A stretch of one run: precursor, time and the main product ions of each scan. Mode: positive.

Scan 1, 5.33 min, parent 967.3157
**LARGE (20-100%)** 437.187, 438.188
**MEDIUM (5-20%)** 455.199, 270.275, 726.490, 429.064, 459.246, 358.155, 343.153, 369.073, 438.244, 86.059, 552.651, 456.222, 429.175, 910.211, 439.196, 440.738, 493.218, 489.200, 554.110, 514.137, 555.191, 631.586, 717.229, 82.906, 283.118, 324.890

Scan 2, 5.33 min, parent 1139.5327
**LARGE (20-100%)** 437.184, 725.325, 311.112, 438.190, 726.329
**MEDIUM (5-20%)** 439.200, 728.327, 312.116, 337.104, 543.344, 320.021, 684.998, 311.230, 324.317, 489.288, 311.146, 328.779, 686.985, 726.399, 687.986, 457.191, 1008.345, 814.664, 727.412, 306.277, 484.318, 721.323, 660.169

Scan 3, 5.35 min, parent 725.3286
**LARGE (20-100%)** 437.186, 311.110
**MEDIUM (5-20%)** 438.193, 337.102, 100.989, 255.919, 227.181, 300.077, 307.140, 133.036, 266.152, 179.056, 313.117, 605.086, 200.831, 311.146, 634.221, 175.208, 314.289, 439.285, 329.122, 267.299, 312.175, 438.254, 226.929, 330.977, 648.989, 263.112

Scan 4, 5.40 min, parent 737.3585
**LARGE (20-100%)** 323.146, 324.150, 437.183
**MEDIUM (5-20%)** 438.188, 320.172, 259.071, 281.124, 577.395, 325.101, 327.057, 263.151, 323.242, 473.221, 617.185, 184.049, 295.104, 618.305, 173.054, 272.285
**SMALL (0-5%)** 320.227, 325.155, 635.312, 264.944, 321.228, 337.080, 459.179, 423.171, 455.114

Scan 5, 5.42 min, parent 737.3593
**LARGE (20-100%)** 323.147, 437.185
**MEDIUM (5-20%)** 324.156, 325.144, 422.321, 323.235, 457.203, 461.724, 197.207, 211.966, 325.176, 320.168, 320.138, 203.088, 208.114, 87.016, 224.000, 438.187, 321.172, 603.102, 624.998, 319.214, 358.053, 280.724, 322.161, 341.157, 184.052, 475.170

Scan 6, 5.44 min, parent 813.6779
**LARGE (20-100%)** 184.051
**MEDIUM (5-20%)** 437.183, 207.980, 185.057, 605.546, 439.195, 186.055, 811.155, 463.165, 524.401, 339.319, 473.914, 523.282, 307.143, 658.224, 440.196, 620.097, 638.333, 797.663, 165.918, 491.154
**SMALL (0-5%)** 287.979, 337.260, 445.224, 274.079, 366.301, 345.329, 258.099

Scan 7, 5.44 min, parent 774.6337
**LARGE (20-100%)** 184.051, 437.189, 437.245
**MEDIUM (5-20%)** 281.164, 359.307, 186.059, 367.222, 194.982, 306.746, 363.158, 86.057, 360.166, 215.968, 327.155, 365.123, 365.217, 409.156, 699.074, 361.227, 440.117, 246.052, 408.907, 614.181, 124.965, 503.969, 592.986, 595.123, 614.230

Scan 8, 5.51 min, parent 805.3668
**LARGE (20-100%)** 437.185, 438.194, 605.533
**MEDIUM (5-20%)** 184.050, 162.025, 544.127, 702.152, 448.165, 555.983, 391.233, 439.189, 361.258, 371.141, 395.179, 389.117, 389.156, 550.601, 321.096, 391.151, 445.320, 802.882, 284.173, 332.180, 455.148, 525.878, 534.322, 289.111, 392.148

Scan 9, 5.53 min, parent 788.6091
**LARGE (20-100%)** 184.051, 605.547
**MEDIUM (5-20%)** 437.178, 788.605, 606.552, 339.274, 365.290, 483.164, 267.246, 606.344, 86.059, 235.084, 115.041, 162.061, 142.924, 185.055, 85.066, 587.857, 265.241, 333.188, 526.703, 571.189, 372.151, 357.140, 605.478, 137.099, 353.296, 524.411

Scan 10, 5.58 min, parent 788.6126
**LARGE (20-100%)** 184.051, 605.543, 265.239
**MEDIUM (5-20%)** 606.548, 603.534, 788.611, 437.187, 184.081, 185.051, 606.612, 123.088, 438.194, 544.322, 151.117, 266.234, 169.205, 341.294, 124.093, 601.517, 252.961, 267.250, 302.935, 108.846, 400.087, 163.123, 339.278, 416.970, 129.071

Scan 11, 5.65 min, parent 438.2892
**LARGE (20-100%)** 266.267, 284.280
**MEDIUM (5-20%)** 267.268, 288.033, 97.030, 122.057, 258.023, 268.076, 146.038, 295.234, 151.977, 210.839, 240.243, 419.174, 317.005, 133.057, 266.315, 271.862, 285.280, 303.950, 343.054, 159.005, 186.164, 364.247, 336.152, 383.194, 216.120, 187.164

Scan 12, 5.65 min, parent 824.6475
**LARGE (20-100%)** 184.050
**MEDIUM (5-20%)** 824.651, 501.891, 168.040, 288.026, 576.914, 217.080, 164.908, 822.627, 414.008, 267.097, 502.288, 762.548, 134.970, 664.195, 460.248, 371.153, 161.027, 265.265, 763.565, 822.484, 257.745, 377.163, 765.593, 56.066, 183.917, 343.901, 766.747

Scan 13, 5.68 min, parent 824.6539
**LARGE (20-100%)** 184.051, 407.169
**MEDIUM (5-20%)** 185.051, 437.182, 186.058, 666.970, 199.004, 337.093, 544.318, 359.017, 457.272, 535.260, 408.176, 325.980, 345.200, 709.499, 485.255, 576.217, 215.242, 438.286, 380.999, 465.119, 517.089, 563.523, 565.261, 409.185, 772.605, 104.072

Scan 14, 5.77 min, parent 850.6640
**LARGE (20-100%)** 184.050, 185.050
**MEDIUM (5-20%)** 57.085, 424.292, 546.336, 234.009, 727.396, 220.078, 134.972, 257.072, 509.388, 635.278, 789.990, 846.203, 796.651, 588.883, 144.041, 635.137, 660.945, 260.007, 486.302, 603.088, 146.962, 230.057, 138.023, 330.367, 401.743, 265.247

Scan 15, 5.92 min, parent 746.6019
**LARGE (20-100%)** 184.051, 419.175
**MEDIUM (5-20%)** 371.175, 233.900, 446.239, 315.138, 429.130, 649.451, 157.033, 605.544, 554.236, 389.140, 421.170, 205.068, 537.211, 607.509, 140.877, 372.160, 466.538, 373.154, 424.714, 223.856, 341.288, 421.226, 339.282, 361.995, 494.207, 577.512

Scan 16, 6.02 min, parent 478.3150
**LARGE (20-100%)** 478.315
**MEDIUM (5-20%)** 126.985, 434.251, 117.037, 116.988, 426.310, 135.006, 232.082, 157.068, 435.257, 461.186, 450.280, 146.991, 256.244, 257.295, 365.130, 134.974, 419.226, 461.297
**SMALL (0-5%)** 401.372, 306.228, 277.066, 449.281, 140.038, 337.091, 472.651, 199.071, 228.234

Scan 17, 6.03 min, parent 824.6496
**LARGE (20-100%)** 184.051
**MEDIUM (5-20%)** 185.052, 822.641, 824.649, 86.060, 429.115
**SMALL (0-5%)** 223.017, 183.853, 763.570, 716.250, 104.072, 167.034, 345.799, 821.530, 190.025, 126.035, 135.050, 164.011, 524.779, 184.162, 652.585, 164.867, 301.131, 789.130, 821.412, 431.117, 97.029, 564.773

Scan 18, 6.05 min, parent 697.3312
**LARGE (20-100%)** 301.128, 419.175, 302.130
**MEDIUM (5-20%)** 421.180, 420.182, 694.479, 134.972, 494.159, 184.046, 237.143, 299.065, 595.186, 211.027, 312.238, 379.200, 176.043, 281.131, 420.053, 309.300, 315.149, 431.225, 145.018, 361.057, 597.142, 329.193, 341.285, 494.565, 146.986

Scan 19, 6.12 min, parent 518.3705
**LARGE (20-100%)** 518.368
**MEDIUM (5-20%)** 349.175, 233.171, 111.911, 231.075, 385.166, 308.103, 516.226, 145.074, 495.419, 219.987, 341.190, 308.035, 369.370, 297.058, 334.063, 213.071, 337.129, 287.228, 232.040, 251.115, 372.725, 474.339, 516.416, 239.122, 502.279, 371.153, 516.339

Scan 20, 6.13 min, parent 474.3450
**LARGE (20-100%)** 474.343
**MEDIUM (5-20%)** 414.251, 251.033, 165.813, 213.106, 293.972, 472.207, 140.041, 305.144, 362.154, 235.130, 411.113, 179.120, 236.150, 119.053, 334.990, 471.477, 309.311, 472.565, 135.976, 216.120, 171.981, 303.126, 251.818, 296.900, 301.122, 441.156, 454.149

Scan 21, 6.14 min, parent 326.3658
**LARGE (20-100%)** 326.365, 186.198
**MEDIUM (5-20%)** 187.201, 186.021, 229.076, 150.805, 184.181, 107.050, 150.161
**SMALL (0-5%)** 310.368, 271.096, 287.291, 184.100, 203.120, 273.083, 206.923, 293.215

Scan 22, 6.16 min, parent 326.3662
**LARGE (20-100%)** 326.365, 186.199
**MEDIUM (5-20%)** 184.182, 187.984, 226.112, 95.048, 184.006, 126.887, 187.201, 310.290, 220.005

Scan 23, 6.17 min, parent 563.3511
**LARGE (20-100%)** 293.159, 294.161, 561.395
**MEDIUM (5-20%)** 270.303, 560.304
**SMALL (0-5%)** 270.275, 419.167, 233.773, 311.169, 101.019, 181.024, 267.240, 282.259, 321.192, 99.008, 204.093, 295.132, 261.152, 299.289, 209.065, 388.167, 216.077, 293.093, 537.263, 249.099, 250.907, 281.271, 382.253

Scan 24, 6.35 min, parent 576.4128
**LARGE (20-100%)** 576.410
**MEDIUM (5-20%)** 563.471
**SMALL (0-5%)** 91.012, 240.943, 400.318, 543.339, 182.931, 562.537, 574.413, 154.097, 456.745, 269.087, 433.184, 445.035, 121.069, 177.092, 199.155, 317.309, 263.145, 286.329, 339.272, 574.457, 293.025, 470.019, 178.957, 316.320, 324.933, 384.948

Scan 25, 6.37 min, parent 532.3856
**LARGE (20-100%)** 532.386
**MEDIUM (5-20%)** 388.240, 528.401, 296.889, 276.120, 135.013, 390.651, 255.163
**SMALL (0-5%)** 287.086, 394.282, 134.976, 334.160, 357.177, 343.193, 132.072, 134.063, 205.022, 311.244, 494.693, 101.025, 125.059, 147.053, 262.880, 389.240, 460.367, 483.767, 176.968, 291.122

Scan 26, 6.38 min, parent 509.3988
**LARGE (20-100%)** 256.250, 133.996, 219.156, 506.301, 133.057, 127.046, 270.307, 328.191, 109.034, 267.178, 388.234, 311.293, 395.159, 265.158, 367.309, 352.963, 474.230, 333.213, 363.244, 371.156, 118.152, 282.269, 153.027, 478.238, 81.080, 381.216, 422.210, 441.995

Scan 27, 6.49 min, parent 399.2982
**LARGE (20-100%)** 399.299
**MEDIUM (5-20%)** 110.042, 143.054, 302.918, 147.092, 120.056, 179.120, 184.870, 355.144, 91.020, 174.990, 311.286, 256.101, 379.297, 119.051, 186.865, 356.441, 134.972, 234.171, 196.097, 385.166
**SMALL (0-5%)** 248.080, 231.061

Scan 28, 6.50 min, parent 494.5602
**LARGE (20-100%)** 494.558
**MEDIUM (5-20%)** 175.085, 242.138, 389.305, 140.875, 312.318, 97.065, 113.028, 185.066, 382.148, 134.974, 323.162, 242.237, 347.390, 137.089, 68.022, 279.181, 107.931, 295.145, 483.098, 165.008, 251.177, 415.044, 438.196, 86.065, 207.034, 270.258, 319.129

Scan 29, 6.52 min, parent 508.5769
**LARGE (20-100%)** 508.575
**MEDIUM (5-20%)** 199.119, 103.005, 314.186, 468.232, 430.238, 359.205, 98.031, 149.069, 286.291, 448.284, 296.112, 270.298, 310.816, 296.181, 227.091, 105.029, 140.113, 167.019, 210.144, 250.091, 442.418, 228.219, 244.128, 449.303, 112.041, 293.198, 216.053

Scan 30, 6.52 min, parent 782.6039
**LARGE (20-100%)** 184.051, 337.260, 339.285, 338.264, 340.283, 780.413, 330.269, 335.320, 446.333
**MEDIUM (5-20%)** 641.578, 219.152, 184.086, 392.288, 363.279, 81.028, 147.090, 174.097, 592.539, 282.279, 780.561, 161.105, 605.568, 152.129, 163.988, 441.285, 422.324, 782.599, 140.038

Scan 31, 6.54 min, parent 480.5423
**LARGE (20-100%)** 480.546
**MEDIUM (5-20%)** 296.889, 298.289, 228.224, 257.299, 381.301, 330.182, 477.500, 174.124, 162.018, 236.999, 214.230, 144.107, 162.208, 213.085, 257.251, 325.220, 312.245, 357.057, 364.230, 242.268, 452.480, 200.848, 478.743, 220.105, 256.279, 270.314, 283.153

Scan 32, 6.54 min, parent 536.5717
**LARGE (20-100%)** 536.570, 282.261
**MEDIUM (5-20%)** 119.055, 299.296, 117.035, 118.005, 225.124, 133.061, 200.211, 101.037, 185.108, 284.278, 362.229, 419.238, 390.314, 140.050, 224.072, 280.242, 354.361, 533.399, 220.099, 457.335, 251.073, 130.069, 167.209, 458.338, 520.517, 189.133

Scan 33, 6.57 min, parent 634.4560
**LARGE (20-100%)** 634.458, 472.401
**MEDIUM (5-20%)** 588.455, 383.206, 273.879, 326.997, 349.260, 603.528, 184.049, 288.185, 586.537, 557.386, 282.262, 341.365, 371.141, 343.175, 540.174, 551.147, 573.329, 282.116, 245.211, 247.117, 576.403, 256.260, 378.369, 379.301, 516.326, 134.972

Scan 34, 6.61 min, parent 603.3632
**LARGE (20-100%)** 313.161, 314.168
**MEDIUM (5-20%)** 267.108, 323.169, 415.165, 332.185, 331.180, 119.055, 93.034, 603.362, 207.089, 215.116, 421.227, 308.249, 357.158, 78.887, 313.124, 527.281, 110.008, 179.040, 345.248, 466.551, 471.241, 127.077, 233.010, 253.961, 600.352, 190.975

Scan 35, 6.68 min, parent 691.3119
**LARGE (20-100%)** 691.314
**MEDIUM (5-20%)** 689.434, 629.419, 163.077, 162.076, 689.477, 269.083, 151.012, 435.281, 369.244, 124.054, 161.080, 223.079, 288.097, 631.421, 365.115, 205.058, 243.188, 358.204, 653.301, 521.320, 306.127, 151.115, 252.075, 216.898, 353.239, 286.160, 307.140

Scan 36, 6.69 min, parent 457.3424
**LARGE (20-100%)** 457.341
**MEDIUM (5-20%)** 172.036, 171.046, 173.112, 179.080, 109.068, 102.061, 295.063, 237.088
**SMALL (0-5%)** 433.055, 310.287, 215.948, 190.097, 175.050, 435.101, 455.157, 227.256, 166.960, 178.142, 216.948, 324.034, 436.479, 145.042, 190.983, 98.951, 298.299, 168.009, 424.174

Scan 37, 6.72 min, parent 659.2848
**LARGE (20-100%)** 659.285
**MEDIUM (5-20%)** 582.239, 639.314, 638.325, 495.255, 225.059, 650.875, 127.059, 554.245, 178.099, 126.063, 267.754, 449.142, 233.125, 604.607, 656.616, 363.293, 181.102, 377.082, 342.292, 387.205
**SMALL (0-5%)** 344.093, 527.150, 195.074, 378.082, 269.213, 312.142, 495.158

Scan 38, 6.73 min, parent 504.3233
**LARGE (20-100%)** 504.324, 236.111, 444.301, 197.061, 151.049, 502.305, 254.118, 179.049, 501.371, 502.376, 392.197, 208.108, 445.300, 446.240
**MEDIUM (5-20%)** 332.180, 190.098, 163.082, 502.486, 307.255, 218.101, 239.081, 388.241, 107.048, 161.038, 287.349, 359.250, 330.155, 399.268

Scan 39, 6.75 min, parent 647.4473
**LARGE (20-100%)** 335.207, 336.212
**MEDIUM (5-20%)** 337.094, 89.022, 341.290, 133.058, 504.312
**SMALL (0-5%)** 265.158, 644.529, 223.078, 288.928, 289.155, 87.008, 338.094, 187.085, 221.119, 262.238, 645.297, 162.051, 419.365, 118.057, 644.333, 337.214, 433.296, 219.156, 177.089, 262.124, 446.253

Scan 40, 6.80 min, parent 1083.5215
**LARGE (20-100%)** 553.252, 554.255, 553.387
**MEDIUM (5-20%)** 555.254, 119.054, 531.267, 532.270, 822.650, 551.352, 397.205, 230.845, 549.335, 107.013, 752.529, 557.906, 177.084, 537.603, 1004.416, 571.269, 120.058, 263.112, 554.390, 479.000, 205.094, 490.383, 541.260, 782.582
**SMALL (0-5%)** 229.105

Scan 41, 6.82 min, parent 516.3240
**LARGE (20-100%)** 516.324, 248.111, 266.122, 456.299, 344.169, 404.198, 457.304
**MEDIUM (5-20%)** 202.103, 220.113, 405.206, 249.110, 175.085, 175.121, 267.125, 261.095, 107.011, 203.103, 404.247, 174.104, 219.155, 138.099, 170.929, 149.061, 224.081, 400.238, 130.067, 457.345, 147.049

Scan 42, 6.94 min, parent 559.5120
**LARGE (20-100%)** 559.510
**MEDIUM (5-20%)** 133.054, 239.072, 144.050, 236.039, 172.093, 175.092, 193.063, 449.209, 175.071, 280.077, 89.021, 185.019, 347.171, 297.057, 377.209, 501.388, 512.911, 383.299, 472.033, 176.041, 240.085, 256.072, 269.083, 503.308, 124.053, 221.055, 233.004

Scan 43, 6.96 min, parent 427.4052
**LARGE (20-100%)** 427.406
**MEDIUM (5-20%)** 200.209, 226.738, 261.146, 172.125, 424.519, 373.273, 103.082, 289.133, 244.289, 371.220, 227.283, 286.997, 311.312, 149.075, 167.145, 209.127, 229.211, 215.103, 111.067, 137.097, 425.393, 385.295, 95.066, 196.117, 125.016, 309.228, 284.332

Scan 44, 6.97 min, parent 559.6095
**LARGE (20-100%)** 559.610, 239.114
**MEDIUM (5-20%)** 178.146, 195.113, 446.315, 149.085, 177.120, 221.132, 505.364, 351.229, 331.346, 447.237, 557.508, 254.271, 279.121, 124.073, 257.145, 404.907, 460.408, 138.050, 557.575, 69.009, 258.272, 305.215, 279.153, 321.236, 433.362, 489.376

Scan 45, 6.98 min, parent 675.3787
**LARGE (20-100%)** 675.377, 407.202
**MEDIUM (5-20%)** 408.206, 655.385, 598.314, 599.320, 600.319, 673.583, 656.395
**SMALL (0-5%)** 270.301, 543.254, 409.786, 246.175, 533.858, 657.383, 264.184, 89.930, 108.071, 195.110, 119.074, 619.422, 653.159, 80.924, 331.244, 542.235, 673.487, 383.369, 411.365

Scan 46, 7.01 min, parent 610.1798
**LARGE (20-100%)** 355.059, 239.075, 167.030, 356.060, 357.058, 299.049, 149.016, 300.045, 240.076
**MEDIUM (5-20%)** 225.025, 608.414, 284.998, 418.987, 147.036, 221.064, 607.409, 286.992, 415.022, 419.986, 281.032, 268.958, 305.039, 309.824, 222.063, 301.061, 235.130, 241.079, 87.004

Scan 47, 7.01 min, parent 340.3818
**LARGE (20-100%)** 340.382, 324.310
**MEDIUM (5-20%)** 173.067, 192.086, 325.316, 145.068, 300.069, 297.129, 240.927, 312.110, 107.054, 285.108, 297.166, 110.056, 253.093, 334.880
**SMALL (0-5%)** 286.304

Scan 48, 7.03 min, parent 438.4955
**LARGE (20-100%)** 438.495
**MEDIUM (5-20%)** 214.230, 85.063, 95.049, 436.308
**SMALL (0-5%)** 237.820, 241.195, 172.093, 135.087, 404.372, 315.668, 81.030, 387.322, 244.274, 166.849, 344.277, 213.221, 317.830, 256.250, 304.862, 419.857, 422.447, 186.197, 242.268, 128.112, 89.021, 293.978, 270.261

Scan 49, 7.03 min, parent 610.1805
**LARGE (20-100%)** 355.060, 284.997, 299.047, 239.077, 356.059
**MEDIUM (5-20%)** 357.053, 303.004, 375.065, 281.043, 225.021, 415.028, 418.985, 608.418, 286.994, 149.019, 183.050, 344.961, 167.033, 258.086, 150.112, 221.063, 496.512, 99.054, 139.080, 195.041, 373.066, 206.094, 553.421

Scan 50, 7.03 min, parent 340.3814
**LARGE (20-100%)** 340.382
**MEDIUM (5-20%)** 297.132, 197.045, 338.329, 101.027, 138.099, 212.059, 83.053, 214.076, 284.280, 324.315, 166.141, 175.055, 315.170, 93.033, 238.084, 147.094, 296.132, 109.066, 209.059, 239.082, 335.878, 132.033, 271.141, 215.075, 295.182, 206.100, 216.094

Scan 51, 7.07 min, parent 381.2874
**LARGE (20-100%)** 109.066, 234.073, 105.002, 132.962, 302.167, 155.058, 192.155, 134.974, 186.914, 252.846, 337.165, 232.967, 362.361, 335.146, 208.071, 279.128, 293.157, 137.940
**MEDIUM (5-20%)** 308.140, 158.163, 338.327, 363.206, 377.699, 110.071, 120.935, 301.069, 356.200, 379.207

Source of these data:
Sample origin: Homo sapiens
MS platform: maXis
Preparation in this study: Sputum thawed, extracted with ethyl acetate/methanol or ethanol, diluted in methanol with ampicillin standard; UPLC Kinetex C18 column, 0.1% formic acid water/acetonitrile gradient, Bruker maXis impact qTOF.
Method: C18 reversed-phase, positive ESI, maXis qTOF
Material: mouth rinse
Study: Cross Sectional CF Sputum Samples
